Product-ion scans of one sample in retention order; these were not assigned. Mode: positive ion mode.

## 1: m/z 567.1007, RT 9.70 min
(117.091,736)
(173.154,888)
(214.155,724)
(231.194,514)
(243.178,526)
(269.720,514)
(559.758,941)
(560.093,532)
(561.078,672)
(561.413,999)
(561.746,718)
(562.725,660)
(563.072,549)
(565.435,759)

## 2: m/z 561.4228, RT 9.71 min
(115.110,357)
(117.090,295)
(173.153,999)
(214.155,298)
(231.195,243)
(233.175,350)
(243.176,380)
(272.700,204)
(298.736,211)
(301.218,340)
(327.758,214)
(328.259,188)
(559.427,649)
(559.761,201)

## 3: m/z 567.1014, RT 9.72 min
(115.111,322)
(173.154,848)
(214.156,402)
(231.196,406)
(243.175,446)
(272.195,350)
(559.420,485)
(559.759,358)
(560.092,585)
(561.080,585)
(561.412,999)
(561.745,668)
(562.726,362)
(565.102,382)

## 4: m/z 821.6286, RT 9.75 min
(115.112,333)
(117.090,282)
(173.153,999)
(175.133,219)
(231.194,676)
(232.200,181)
(233.175,206)
(250.208,127)
(289.239,212)
(465.343,197)
(581.430,146)
(727.496,159)
(728.012,193)
(728.502,146)

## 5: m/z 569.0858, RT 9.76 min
(173.153,144)
(231.194,156)
(269.718,159)
(298.740,151)
(559.758,139)
(561.074,344)
(561.411,461)
(561.746,177)
(562.726,204)
(563.068,164)
(563.391,137)
(566.752,814)
(567.087,999)
(567.420,603)

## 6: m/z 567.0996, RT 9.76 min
(117.089,243)
(173.154,471)
(231.194,202)
(243.174,320)
(289.238,241)
(301.220,245)
(559.427,386)
(559.762,413)
(561.077,619)
(561.412,999)
(561.746,314)
(562.731,395)
(563.404,335)
(565.099,258)

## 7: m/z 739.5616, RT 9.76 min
(108.085,46)
(115.112,62)
(173.154,53)
(175.132,46)
(233.175,94)
(735.492,129)
(735.860,47)
(735.996,265)
(736.494,278)
(736.566,809)
(737.004,179)
(737.068,999)
(737.495,153)
(737.572,553)

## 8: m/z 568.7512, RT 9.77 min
(115.111,172)
(117.090,193)
(173.154,233)
(214.156,236)
(233.174,262)
(243.175,306)
(272.197,254)
(561.079,447)
(561.413,557)
(561.749,174)
(562.729,260)
(563.062,210)
(566.753,999)
(567.086,783)

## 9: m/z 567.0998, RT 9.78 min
(115.112,296)
(173.154,349)
(185.134,289)
(214.156,289)
(231.196,321)
(233.173,296)
(269.717,287)
(559.420,294)
(559.758,305)
(561.076,645)
(561.411,999)
(561.749,513)
(563.064,385)
(565.431,322)

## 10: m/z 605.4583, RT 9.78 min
(115.111,483)
(117.091,449)
(173.153,719)
(233.175,411)
(243.175,423)
(269.718,528)
(298.741,385)
(598.121,459)
(598.456,616)
(598.789,375)
(599.772,721)
(600.106,999)
(601.753,373)
(603.795,658)

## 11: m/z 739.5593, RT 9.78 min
(117.090,165)
(173.151,82)
(174.157,63)
(175.134,65)
(233.173,80)
(563.381,60)
(735.497,189)
(735.995,379)
(736.497,312)
(736.567,999)
(736.998,185)
(737.069,838)
(737.500,132)
(737.571,504)

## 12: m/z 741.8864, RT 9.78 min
(108.084,110)
(115.076,158)
(173.152,167)
(175.133,128)
(447.289,119)
(679.458,128)
(734.542,114)
(738.071,425)
(738.584,108)
(739.045,999)
(739.545,787)
(739.890,215)
(740.046,341)
(740.225,286)

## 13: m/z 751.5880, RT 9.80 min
(101.092,395)
(117.091,670)
(173.151,999)
(215.153,263)
(231.194,406)
(260.934,252)
(262.897,241)
(315.124,241)
(366.292,263)
(503.345,252)
(668.517,241)
(680.865,241)
(714.078,263)
(743.051,384)

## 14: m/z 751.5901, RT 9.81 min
(115.108,894)
(117.092,939)
(157.120,641)
(173.152,670)
(255.163,596)
(289.240,581)
(356.785,551)
(743.554,596)
(746.033,566)
(747.533,536)
(748.028,730)
(749.182,999)
(749.230,581)
(750.043,551)

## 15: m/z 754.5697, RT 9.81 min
(115.112,192)
(117.089,136)
(159.140,91)
(173.153,300)
(174.155,96)
(175.133,96)
(231.194,89)
(371.245,68)
(743.554,129)
(744.064,108)
(751.214,72)
(751.572,945)
(752.073,999)
(752.573,777)

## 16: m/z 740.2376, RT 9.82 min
(115.076,172)
(115.110,130)
(117.091,368)
(173.155,186)
(621.416,238)
(735.994,150)
(736.496,306)
(736.567,749)
(736.998,198)
(737.069,999)
(737.505,176)
(737.574,801)
(738.011,132)
(738.068,398)

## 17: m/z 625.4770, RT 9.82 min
(115.110,436)
(117.090,323)
(231.189,253)
(298.738,367)
(617.471,240)
(617.805,740)
(618.469,247)
(619.124,335)
(619.453,329)
(621.418,253)
(622.537,253)
(623.140,999)
(623.479,949)
(623.815,803)

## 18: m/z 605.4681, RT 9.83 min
(117.090,609)
(173.154,457)
(231.194,379)
(233.174,462)
(269.718,370)
(272.194,374)
(598.118,846)
(598.456,916)
(598.788,600)
(599.772,645)
(600.106,902)
(600.442,665)
(601.761,414)
(603.794,999)

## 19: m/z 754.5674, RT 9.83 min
(115.112,64)
(117.093,55)
(173.152,161)
(175.133,85)
(231.197,81)
(232.205,44)
(298.737,45)
(572.533,58)
(743.553,53)
(744.058,44)
(751.573,820)
(752.076,999)
(752.578,420)
(752.759,49)

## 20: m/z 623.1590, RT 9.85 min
(115.113,856)
(117.092,752)
(175.136,623)
(231.197,701)
(233.173,610)
(270.226,688)
(291.218,571)
(617.469,999)
(617.808,830)
(618.131,908)
(618.466,610)
(619.112,584)
(619.454,985)
(621.495,648)

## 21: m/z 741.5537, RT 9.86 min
(108.084,630)
(117.089,860)
(173.153,475)
(233.170,516)
(447.297,639)
(505.336,549)
(563.380,516)
(679.464,483)
(734.881,557)
(737.568,459)
(738.513,590)
(739.051,508)
(739.883,999)
(740.042,516)

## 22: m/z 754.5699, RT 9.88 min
(115.111,106)
(117.091,101)
(173.153,150)
(184.074,41)
(203.165,37)
(231.195,51)
(233.176,76)
(269.720,36)
(405.320,43)
(743.567,45)
(751.573,874)
(751.716,34)
(752.075,999)
(752.577,633)

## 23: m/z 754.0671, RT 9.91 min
(173.153,131)
(175.086,85)
(280.177,81)
(328.156,88)
(356.781,85)
(377.244,88)
(445.318,81)
(477.244,88)
(513.780,85)
(697.567,95)
(735.477,141)
(736.003,92)
(751.574,759)
(752.075,999)

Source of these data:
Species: Homo sapiens
Mass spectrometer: maXis
Material: skin swab
Title: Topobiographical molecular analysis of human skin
